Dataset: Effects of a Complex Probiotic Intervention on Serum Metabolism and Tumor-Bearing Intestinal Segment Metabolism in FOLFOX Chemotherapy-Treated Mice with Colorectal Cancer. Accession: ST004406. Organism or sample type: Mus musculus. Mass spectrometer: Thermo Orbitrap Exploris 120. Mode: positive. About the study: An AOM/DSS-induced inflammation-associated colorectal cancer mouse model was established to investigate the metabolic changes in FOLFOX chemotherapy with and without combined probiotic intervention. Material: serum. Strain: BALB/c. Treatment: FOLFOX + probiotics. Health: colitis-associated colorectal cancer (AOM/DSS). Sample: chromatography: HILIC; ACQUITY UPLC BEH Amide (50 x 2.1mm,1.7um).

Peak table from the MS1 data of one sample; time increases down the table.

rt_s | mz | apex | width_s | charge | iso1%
179 | 228.098 | 1.5e5 | 5 | - | -
179 | 279.048 | 1.4e5 | 3 | - | -
179 | 142.086 | 1.4e5 | 6 | - | -
179 | 144.102 | 1.3e5 | 3 | - | -
179 | 302.064 | 9.4e4 | 3 | - | -
179 | 85.076 | 8.7e4 | 6 | - | -
179 | 86.060 | 7.9e4 | 6 | - | -
179 | 189.160 | 7.4e4 | 6 | - | -
179 | 244.111 | 1.2e6 | 2 | - | -
179 | 318.191 | 7.2e5 | 2 | - | -
179 | 276.181 | 6.2e5 | 2 | - | -
179 | 382.272 | 2.7e5 | 18 | - | -
179 | 180.102 | 1.6e5 | 2 | - | -
179 | 197.139 | 1.1e5 | 4 | - | -
180 | 241.155 | 2.6e6 | 3 | - | -
180 | 282.067 | 9.4e5 | 3 | - | -
180 | 182.081 | 7.4e5 | 3 | - | -
180 | 178.024 | 2.3e5 | 3 | - | -
180 | 205.086 | 8.7e4 | 7 | - | -
181 | 267.110 | 3.0e6 | 3 | 1 | 12
181 | 226.084 | 1.3e6 | 4 | - | -
181 | 294.929 | 1.1e6 | 7 | 1 | 9
181 | 201.934 | 8.5e5 | 5 | - | -
181 | 278.952 | 5.2e5 | 7 | - | -
181 | 347.941 | 4.1e5 | 4 | - | -
181 | 257.993 | 3.2e5 | 3 | - | -
181 | 350.896 | 2.9e5 | 7 | - | -
181 | 196.952 | 2.7e5 | 10 | - | -
181 | 257.900 | 2.2e5 | 5 | - | -
181 | 249.964 | 1.6e5 | 4 | - | -
181 | 179.982 | 1.6e5 | 5 | - | -
181 | 312.902 | 1.1e5 | 6 | - | -
182 | 389.952 | 1.5e6 | 4 | 1 | 8
182 | 392.907 | 1.3e6 | 5 | - | -
182 | 218.943 | 1.1e6 | 6 | - | -
182 | 544.175 | 1.0e6 | 4 | - | -
182 | 291.975 | 9.6e5 | 4 | - | -
182 | 139.915 | 6.9e5 | 5 | - | -
182 | 585.908 | 5.5e5 | 3 | - | -
182 | 274.852 | 5.4e5 | 5 | - | -
182 | 487.929 | 5.3e5 | 4 | - | -
182 | 376.929 | 4.7e5 | 5 | - | -
182 | 429.887 | 4.7e5 | 4 | - | -
182 | 588.861 | 3.5e5 | 3 | - | -
182 | 416.895 | 3.4e5 | 3 | - | -
182 | 670.718 | 3.3e5 | 4 | - | -
182 | 527.866 | 2.8e5 | 3 | - | -
182 | 520.036 | 2.6e5 | 3 | - | -
182 | 293.973 | 2.5e5 | 4 | - | -
182 | 728.763 | 2.2e5 | 3 | - | -
182 | 208.013 | 1.9e5 | 5 | - | -
182 | 276.850 | 1.7e5 | 4 | - | -
182 | 220.941 | 1.7e5 | 6 | - | -
182 | 474.906 | 1.6e5 | 5 | - | -
182 | 590.860 | 1.5e5 | 3 | - | -
182 | 437.823 | 1.4e5 | 4 | - | -
182 | 431.771 | 1.2e5 | 6 | - | -
182 | 476.763 | 1.1e5 | 4 | - | -
182 | 313.900 | 1.0e5 | 7 | - | -
182 | 724.803 | 2.9e6 | 3 | 1 | 20
182 | 764.738 | 2.8e6 | 3 | - | -
182 | 486.838 | 2.6e6 | 3 | - | -
182 | 316.920 | 1.7e6 | 4 | 1 | 7
182 | 428.796 | 1.6e6 | 4 | - | -
182 | 330.819 | 1.6e6 | 5 | - | -
182 | 192.907 | 1.5e6 | 4 | - | -
182 | 584.815 | 1.5e6 | 3 | - | -
182 | 862.715 | 1.5e6 | 3 | 1 | 24
182 | 731.964 | 1.4e6 | 3 | - | -
182 | 336.890 | 1.4e6 | 3 | - | -
182 | 628.801 | 1.3e6 | 3 | 1 | 27
182 | 583.891 | 1.3e6 | 3 | - | -
182 | 822.780 | 1.2e6 | 3 | 1 | 27
182 | 395.098 | 1.1e6 | 3 | - | -
182 | 532.846 | 1.1e6 | 3 | - | -
182 | 608.719 | 1.0e6 | 3 | - | -
182 | 488.836 | 9.8e5 | 3 | - | -
182 | 414.897 | 9.6e5 | 4 | - | -
182 | 205.998 | 9.3e5 | 3 | - | -
182 | 962.679 | 9.0e5 | 3 | - | -
182 | 526.773 | 8.5e5 | 3 | - | -
182 | 512.874 | 8.3e5 | 3 | - | -
182 | 804.673 | 7.8e5 | 3 | - | -
182 | 130.086 | 7.8e5 | 3 | - | -
182 | 586.813 | 7.5e5 | 3 | - | -
182 | 624.750 | 7.0e5 | 3 | - | -
182 | 768.703 | 7.0e5 | 3 | 1 | 27
182 | 806.657 | 6.9e5 | 3 | - | -
182 | 706.696 | 6.6e5 | 3 | - | -
182 | 530.826 | 6.5e5 | 3 | 1 | 36
182 | 238.913 | 6.2e5 | 3 | - | -
182 | 166.951 | 6.2e5 | 5 | - | -
182 | 964.663 | 5.7e5 | 3 | 1 | 31
182 | 610.852 | 5.6e5 | 3 | - | -
182 | 474.803 | 5.5e5 | 3 | - | -
182 | 490.884 | 5.3e5 | 4 | - | -
182 | 866.691 | 5.3e5 | 3 | - | -
182 | 610.721 | 5.1e5 | 3 | - | -
182 | 434.867 | 4.7e5 | 3 | - | -
182 | 140.936 | 4.5e5 | 3 | - | -
